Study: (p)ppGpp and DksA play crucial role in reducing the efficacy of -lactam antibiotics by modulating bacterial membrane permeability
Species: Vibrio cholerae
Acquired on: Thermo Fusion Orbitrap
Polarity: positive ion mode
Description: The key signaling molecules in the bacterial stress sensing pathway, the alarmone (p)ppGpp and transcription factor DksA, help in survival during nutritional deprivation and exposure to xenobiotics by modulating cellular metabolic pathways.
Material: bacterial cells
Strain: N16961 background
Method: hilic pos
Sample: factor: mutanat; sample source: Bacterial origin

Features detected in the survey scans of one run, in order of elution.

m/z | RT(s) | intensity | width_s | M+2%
119.0605 | 97 | 7.6e3 | 11 | -
297.2401 | 97 | 7.3e3 | 16 | -
365.7072 | 97 | 6.3e3 | 11 | -
202.2165 | 97 | 6.0e3 | 34 | -
587.5047 | 97 | 5.2e3 | 7 | -
284.2949 | 97 | 5.1e3 | 23 | -
423.6657 | 97 | 4.7e3 | 9 | -
262.7580 | 98 | 4.4e4 | 18 | -
336.6907 | 98 | 4.4e4 | 19 | -
260.7609 | 98 | 4.3e4 | 18 | -
114.8939 | 98 | 3.5e4 | 23 | -
338.6881 | 98 | 3.4e4 | 18 | -
320.7167 | 98 | 2.9e4 | 18 | -
279.1106 | 98 | 2.9e4 | 11 | -
394.6493 | 98 | 2.5e4 | 18 | -
264.7554 | 98 | 2.1e4 | 18 | -
396.6466 | 98 | 2.0e4 | 18 | -
484.5557 | 98 | 1.9e4 | 12 | -
318.7195 | 98 | 1.7e4 | 21 | -
322.7139 | 98 | 1.6e4 | 18 | -
287.7798 | 98 | 1.4e4 | 12 | -
289.7772 | 98 | 1.4e4 | 12 | -
116.8910 | 98 | 1.3e4 | 20 | -
271.1307 | 98 | 1.3e4 | 20 | -
414.6180 | 98 | 1.3e4 | 14 | -
213.8472 | 98 | 1.3e4 | 12 | -
188.8253 | 98 | 1.3e4 | 21 | -
562.4829 | 98 | 1.2e4 | 12 | -
340.6853 | 98 | 1.2e4 | 14 | -
398.6441 | 98 | 9.6e3 | 12 | -
380.6726 | 98 | 8.8e3 | 9 | -
248.7813 | 98 | 8.5e3 | 14 | -
636.4157 | 98 | 7.9e3 | 11 | -
378.6754 | 98 | 7.8e3 | 14 | -
394.2833 | 98 | 6.5e3 | 23 | -
439.6396 | 98 | 6.4e3 | 11 | -
131.1180 | 98 | 6.4e3 | 12 | -
247.2268 | 98 | 6.2e3 | 44 | -
109.0761 | 98 | 5.8e3 | 21 | -
116.0529 | 98 | 5.7e3 | 11 | -
269.0996 | 98 | 4.6e3 | 11 | -
299.2078 | 100 | 2.6e4 | 12 | -
186.8283 | 100 | 2.1e4 | 20 | -
231.1703 | 100 | 2.0e4 | 27 | -
371.3156 | 100 | 1.4e4 | 32 | -
880.5016 | 100 | 1.0e4 | 9 | -
882.4995 | 100 | 8.2e3 | 14 | -
885.4572 | 100 | 7.8e3 | 11 | -
334.7642 | 100 | 7.3e3 | 9 | -
379.2490 | 100 | 6.2e3 | 11 | -
452.3220 | 100 | 5.4e3 | 16 | -
796.7845 | 102 | 5.0e4 | 5 | -
798.7815 | 102 | 4.7e4 | 7 | -
794.7875 | 102 | 4.0e4 | 7 | -
817.7138 | 102 | 3.4e4 | 7 | -
484.2542 | 102 | 3.1e4 | 28 | -
819.7110 | 102 | 2.9e4 | 7 | -
159.1128 | 102 | 2.6e4 | 23 | -
815.7167 | 102 | 2.6e4 | 7 | -
838.6434 | 102 | 2.3e4 | 7 | -
800.7790 | 102 | 2.3e4 | 7 | -
840.6402 | 102 | 2.1e4 | 7 | -
821.7085 | 102 | 1.9e4 | 7 | -
130.1591 | 102 | 1.7e4 | 55 | -
353.2223 | 102 | 1.7e4 | 37 | -
836.6461 | 102 | 1.7e4 | 7 | -
297.0582 | 102 | 1.6e4 | 30 | -
789.4670 | 102 | 1.4e4 | 21 | -
792.7904 | 102 | 1.4e4 | 9 | -
861.5698 | 102 | 1.4e4 | 9 | -
96.9219 | 102 | 1.2e4 | 20 | -
859.5724 | 102 | 1.2e4 | 11 | -
857.5752 | 102 | 1.2e4 | 11 | -
297.2174 | 102 | 7.8e3 | 9 | -
247.0939 | 102 | 7.0e3 | 21 | -
297.1388 | 102 | 6.7e3 | 16 | -
256.2635 | 102 | 6.4e3 | 25 | -
502.2437 | 102 | 6.1e3 | 25 | -
537.1659 | 102 | 6.0e3 | 21 | -
775.8551 | 104 | 6.5e4 | 7 | -
758.9200 | 104 | 6.0e4 | 7 | -
777.8522 | 104 | 5.9e4 | 7 | -
750.9315 | 104 | 5.1e4 | 7 | -
773.8580 | 104 | 5.1e4 | 7 | -
779.8497 | 104 | 3.5e4 | 7 | -
771.8610 | 104 | 2.7e4 | 7 | -
760.9171 | 104 | 2.5e4 | 11 | -
680.4804 | 104 | 2.5e4 | 30 | -
738.9517 | 104 | 2.3e4 | 16 | -
740.9490 | 104 | 1.5e4 | 7 | -
748.9343 | 104 | 1.1e4 | 9 | -
331.3401 | 104 | 9.5e3 | 11 | -
81.0172 | 104 | 9.2e3 | 14 | -
346.3317 | 104 | 9.2e3 | 7 | -
211.1441 | 104 | 8.8e3 | 21 | -
401.2621 | 104 | 8.7e3 | 11 | -
762.9143 | 104 | 8.6e3 | 11 | -
818.3595 | 104 | 8.1e3 | 21 | -
368.2415 | 104 | 6.7e3 | 16 | -
197.1285 | 104 | 6.5e3 | 18 | -
